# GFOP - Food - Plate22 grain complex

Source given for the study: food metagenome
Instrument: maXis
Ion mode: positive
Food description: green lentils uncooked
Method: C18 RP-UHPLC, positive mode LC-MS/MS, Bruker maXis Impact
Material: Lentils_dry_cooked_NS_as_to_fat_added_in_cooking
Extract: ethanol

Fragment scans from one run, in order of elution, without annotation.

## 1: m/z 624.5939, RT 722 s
{"ms2": [[623.032, 13], [622.579, 5], [622.028, 100], [607.578, 3], [606.580, 8], [605.573, 10], [604.565, 31], [588.565, 7], [587.565, 10], [586.558, 21], [569.534, 4], [558.016, 4], [540.008, 10], [530.528, 3], [519.504, 4], [518.529, 7], [517.536, 3], [501.508, 9], [483.489, 4], [478.427, 4], [462.430, 7], [393.974, 3], [111.118, 4], [109.104, 3], [104.072, 31], [97.103, 3], [90.055, 3], [86.062, 16]]}

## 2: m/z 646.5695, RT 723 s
{"ms2": [[646.567, 12], [644.559, 100]]}

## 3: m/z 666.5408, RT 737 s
{"ms2": [[666.540, 100], [664.474, 2], [663.603, 3], [622.574, 3], [605.571, 2], [604.566, 10], [586.557, 3], [568.544, 1], [544.543, 1], [515.521, 3], [480.445, 2], [478.434, 1], [462.442, 1], [448.411, 1], [311.293, 2], [90.056, 4], [81.070, 1]]}

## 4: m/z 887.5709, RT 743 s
{"ms2": [[887.568, 100], [885.549, 2], [593.274, 3], [533.259, 2], [283.020, 2]]}

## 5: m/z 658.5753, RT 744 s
{"ms2": [[658.575, 100], [656.562, 6]]}

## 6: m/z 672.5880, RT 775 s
{"ms2": [[672.589, 100], [670.593, 1]]}

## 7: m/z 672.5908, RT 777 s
{"ms2": [[672.589, 100], [670.575, 1], [670.436, 1]]}

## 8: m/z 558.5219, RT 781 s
{"ms2": [[558.522, 100], [557.487, 5]]}

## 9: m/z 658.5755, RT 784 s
{"ms2": [[658.576, 100], [124.085, 1]]}

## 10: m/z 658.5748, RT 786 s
{"ms2": [[658.575, 100], [658.392, 1]]}

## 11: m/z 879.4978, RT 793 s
{"ms2": [[879.497, 69], [877.484, 19], [780.565, 4], [623.260, 3], [621.485, 6], [601.516, 8], [600.508, 25], [599.505, 48], [597.482, 4], [575.503, 6], [502.332, 4], [500.314, 4], [305.000, 10], [287.993, 4], [286.990, 78], [285.998, 4], [284.020, 9], [283.019, 100], [263.235, 4], [184.073, 18]]}

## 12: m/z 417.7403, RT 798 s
{"ms2": [[353.176, 11], [351.160, 21], [336.170, 22], [335.167, 55], [334.151, 28], [333.151, 100], [332.140, 10], [331.135, 39], [329.122, 13], [283.114, 10], [281.101, 7], [258.008, 7], [256.003, 12], [255.067, 15], [248.901, 10], [243.070, 7], [241.056, 9], [239.057, 7], [237.996, 10], [225.046, 9], [201.018, 8], [184.073, 29], [174.897, 9], [163.015, 47], [136.998, 9], [124.998, 25], [98.985, 7], [86.098, 22]]}
